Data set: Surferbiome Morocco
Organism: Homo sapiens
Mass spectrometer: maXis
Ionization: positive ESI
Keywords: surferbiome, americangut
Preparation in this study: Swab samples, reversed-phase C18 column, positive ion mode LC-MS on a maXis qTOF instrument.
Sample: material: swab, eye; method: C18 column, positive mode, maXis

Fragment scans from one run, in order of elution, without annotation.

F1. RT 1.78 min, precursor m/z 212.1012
dominant, above 33% of base peak	149.062, 105.036
intermediate, 8-33%	150.066, 105.050, 106.040, 140.047, 151.111, 151.070, 177.058, 194.092, 195.108, 134.105, 157.080, 139.073, 99.046, 137.075, 169.088, 197.084, 149.104, 167.111, 212.098
minor, below 8%	135.080, 153.070, 193.124, 135.046, 193.094, 153.095, 155.074

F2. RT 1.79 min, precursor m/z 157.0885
dominant, above 33% of base peak	116.974, 106.995, 141.096, 103.052, 105.037, 111.081, 133.972, 129.055, 125.005
intermediate, 8-33%	99.983, 138.964, 107.010, 95.083, 138.094, 121.064, 139.079, 109.041

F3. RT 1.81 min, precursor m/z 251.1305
dominant, above 33% of base peak	251.131, 76.043, 217.114, 182.082, 233.139, 197.025, 169.122, 161.049, 179.050, 205.049, 151.033, 141.093, 207.138, 235.160, 178.129, 208.993, 223.957, 189.093, 136.113, 157.085, 193.080
intermediate, 8-33%	199.143, 148.113, 192.203, 232.073, 243.158, 195.099

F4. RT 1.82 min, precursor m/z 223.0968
dominant, above 33% of base peak	223.097
intermediate, 8-33%	177.055, 155.976, 139.114, 118.048, 126.085, 99.047, 181.088, 119.086, 200.971, 105.037, 123.078, 143.091, 213.050, 151.075, 195.113, 109.064, 189.161, 83.048, 189.090
minor, below 8%	81.114, 205.126, 111.116, 179.096, 151.038, 166.131, 183.100, 152.969

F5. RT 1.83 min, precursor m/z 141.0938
dominant, above 33% of base peak	97.067, 141.092, 138.040, 100.039, 97.994, 125.098, 113.111, 98.061, 104.978
intermediate, 8-33%	96.088, 139.025, 83.095, 125.061, 114.101, 123.078, 139.042, 99.081, 124.017, 138.871

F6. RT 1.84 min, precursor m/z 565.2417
dominant, above 33% of base peak	365.138, 251.128
intermediate, 8-33%	326.783, 337.110, 186.120, 366.141, 338.110, 225.108, 325.157, 329.065, 251.168, 276.157, 263.098, 159.996, 273.106, 369.143, 339.103, 351.112, 167.065, 168.081, 476.751, 203.132, 220.124, 226.953, 452.020, 285.101, 350.107, 353.073

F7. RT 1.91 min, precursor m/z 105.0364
dominant, above 33% of base peak	105.035
intermediate, 8-33%	102.033

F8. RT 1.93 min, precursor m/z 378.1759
dominant, above 33% of base peak	181.088, 149.060, 199.098, 223.142, 135.083, 235.062, 105.037, 279.111, 363.318, 205.111, 291.022, 181.051, 191.171, 282.091, 173.136, 165.092, 343.120, 299.059, 313.221, 167.073, 250.082, 327.074, 209.134, 182.091, 195.127, 251.023, 241.101, 150.065

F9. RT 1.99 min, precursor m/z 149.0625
dominant, above 33% of base peak	149.061
intermediate, 8-33%	105.035, 106.037
minor, below 8%	144.851, 106.078, 123.085, 129.989, 104.033, 117.099, 74.948, 77.041, 76.891, 101.067, 105.990

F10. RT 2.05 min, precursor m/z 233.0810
dominant, above 33% of base peak	233.081
intermediate, 8-33%	197.119, 199.112, 181.089, 161.066, 211.062, 109.068, 168.040, 164.062, 195.054, 188.129, 216.128, 161.001, 118.050, 119.086, 171.079, 186.155, 217.133, 143.076, 171.106, 203.074, 217.105, 192.046, 223.056, 184.072, 198.123, 185.085, 217.109

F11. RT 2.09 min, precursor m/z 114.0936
dominant, above 33% of base peak	114.094
minor, below 8%	96.085, 107.110, 90.024, 88.944, 97.067, 108.879, 74.888

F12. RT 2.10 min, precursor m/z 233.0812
dominant, above 33% of base peak	233.081
intermediate, 8-33%	217.109, 197.115, 139.078, 212.062, 215.069, 143.072, 185.088, 118.049, 101.073, 199.064, 217.147, 141.100, 91.056, 179.101, 157.089, 168.043, 219.019, 175.117, 198.168, 165.034, 191.094, 215.136, 174.119, 188.077, 199.112, 217.067, 135.083

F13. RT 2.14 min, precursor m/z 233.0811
dominant, above 33% of base peak	233.081
intermediate, 8-33%	190.092, 123.085, 183.079, 99.051, 215.114, 215.150, 194.023, 219.107, 134.108, 217.164, 198.126, 135.079, 183.138, 187.149, 193.141, 152.080, 171.100, 217.108, 127.073, 199.098, 197.114, 139.084, 144.997, 87.111, 214.148, 105.069, 187.092

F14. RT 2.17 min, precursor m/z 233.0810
dominant, above 33% of base peak	233.081, 217.110
intermediate, 8-33%	215.093, 112.092, 99.049, 141.053, 216.064, 216.169, 105.032, 109.101, 127.015, 170.798, 199.137, 154.117, 205.015, 179.133, 97.104, 213.085, 175.114, 161.079, 117.989, 157.089, 155.074, 187.029, 119.052, 197.107, 216.096, 215.127

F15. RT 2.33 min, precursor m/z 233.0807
dominant, above 33% of base peak	233.081, 179.104
intermediate, 8-33%	197.119, 147.044, 222.083, 211.053, 181.086, 95.078, 150.087, 109.107, 160.991, 213.084, 218.073, 157.095, 198.118, 187.073, 195.035, 217.167, 147.123, 189.123, 195.102, 146.071, 149.095, 96.073, 110.975, 133.106, 164.985, 184.145

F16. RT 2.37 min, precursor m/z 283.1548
dominant, above 33% of base peak	283.153
intermediate, 8-33%	167.106, 281.141, 265.147, 99.043, 177.090, 149.101, 209.112, 281.205, 247.130, 137.105, 100.049, 139.075, 183.103, 275.087, 267.162, 114.094
minor, below 8%	199.175, 261.064, 107.094, 142.091, 165.092, 131.089, 130.096, 167.150, 170.074, 248.139, 129.055

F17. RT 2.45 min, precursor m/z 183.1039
dominant, above 33% of base peak	183.101, 165.091, 141.960, 97.968, 137.097, 93.069, 138.092, 99.083, 137.067, 127.010, 165.057, 139.113, 113.101, 169.060, 155.071, 159.022
intermediate, 8-33%	159.975, 152.058, 96.022, 119.089, 155.106, 113.060, 123.080, 127.078, 173.097, 161.046, 166.100, 148.116

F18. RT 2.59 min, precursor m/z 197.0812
dominant, above 33% of base peak	197.080
intermediate, 8-33%	137.097, 97.032, 135.053, 154.033, 105.073, 96.090, 173.087, 123.086
minor, below 8%	158.066, 111.084, 151.040, 136.053, 153.095, 187.078, 95.090, 161.102, 193.990, 173.011, 178.070, 142.118, 165.092, 181.089, 107.088, 85.104, 155.069, 153.905, 135.120

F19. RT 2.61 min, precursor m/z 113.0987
dominant, above 33% of base peak	113.097, 95.087
intermediate, 8-33%	97.996, 95.051

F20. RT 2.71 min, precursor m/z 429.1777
dominant, above 33% of base peak	251.128, 233.119
intermediate, 8-33%	173.099, 267.163, 179.058, 181.090, 219.102, 221.120, 201.094, 427.226, 249.112, 145.051, 189.097, 427.192, 202.103, 125.027, 159.083, 139.868, 207.101, 253.096, 207.012, 283.149, 373.267, 239.081, 192.111, 239.126, 229.042, 252.132

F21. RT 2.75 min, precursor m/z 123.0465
dominant, above 33% of base peak	123.047
intermediate, 8-33%	105.037
minor, below 8%	95.055, 105.071, 100.041, 78.886, 81.069, 82.022, 79.057, 111.045, 104.012, 95.095, 77.008, 118.114, 116.007

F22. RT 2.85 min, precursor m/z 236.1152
dominant, above 33% of base peak	159.068
intermediate, 8-33%	148.053, 189.093, 218.127, 212.131, 227.070, 208.074, 209.030, 83.088, 123.049, 95.066, 200.075, 83.117, 160.074, 176.165, 198.050, 188.989, 201.096, 155.107, 191.006, 173.115, 197.053, 120.049, 133.099, 138.106, 179.093, 207.120, 218.807

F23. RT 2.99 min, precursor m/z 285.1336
dominant, above 33% of base peak	285.134
intermediate, 8-33%	269.140, 267.159, 163.115, 99.042, 125.062
minor, below 8%	135.085, 153.092, 249.178, 283.158, 183.100, 267.196, 137.098, 191.105, 269.182, 150.009, 251.129, 249.147, 151.111, 189.097, 209.121, 133.099, 121.069, 223.109, 205.126, 171.069, 185.193, 233.064

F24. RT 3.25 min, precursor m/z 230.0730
dominant, above 33% of base peak	230.074, 150.066, 105.036, 149.062
intermediate, 8-33%	160.994, 106.039, 212.103, 179.002, 211.094, 207.054, 151.068, 197.018, 212.149, 100.994
minor, below 8%	213.109, 171.103, 215.022, 145.020, 161.992, 195.141, 213.149, 181.006, 141.053, 163.000, 195.071, 109.064, 124.053, 83.086

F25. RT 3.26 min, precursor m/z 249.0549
dominant, above 33% of base peak	249.051, 182.072, 124.086, 145.860, 175.043, 147.126, 99.048, 110.071, 230.074, 242.155, 189.126, 145.104, 169.101, 225.904, 173.097, 210.121, 93.071, 231.149, 95.109, 125.102, 155.069, 166.090, 203.064, 91.055, 191.075, 232.161, 189.049, 192.051

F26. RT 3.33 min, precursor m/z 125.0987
dominant, above 33% of base peak	125.099
intermediate, 8-33%	97.102, 107.086, 108.049

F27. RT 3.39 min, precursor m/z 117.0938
dominant, above 33% of base peak	117.093
intermediate, 8-33%	89.059, 87.055, 114.024, 100.912, 75.050, 83.054, 110.944
minor, below 8%	90.073, 89.076

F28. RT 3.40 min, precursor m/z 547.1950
dominant, above 33% of base peak	337.107
intermediate, 8-33%	338.110, 233.079
minor, below 8%	335.184, 389.183, 545.290, 277.104, 181.055, 330.162, 339.116, 118.112, 114.879, 102.051, 284.987, 167.082, 235.175, 307.977, 434.253, 442.197, 118.985, 159.117, 199.092, 259.013, 291.143, 129.062, 238.144, 336.251, 181.110

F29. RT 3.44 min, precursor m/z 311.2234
dominant, above 33% of base peak	155.106, 127.076, 171.121, 95.053, 125.098, 275.202, 193.161, 112.088, 273.183, 253.098, 275.131, 309.177, 275.165, 276.217, 229.123, 277.179, 257.183, 109.068, 198.089, 80.883, 252.218, 158.093, 147.116, 199.151, 235.067, 105.039, 183.107, 225.118

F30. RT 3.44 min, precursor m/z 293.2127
dominant, above 33% of base peak	293.209, 109.070, 171.118, 113.096, 165.092, 165.128, 170.091, 275.204, 277.177, 193.151, 276.192, 275.165, 257.146, 107.086, 129.055, 193.923, 99.087, 153.087, 176.097, 262.119
intermediate, 8-33%	133.054, 274.106, 137.063, 154.129, 257.192, 208.172, 145.100, 217.164
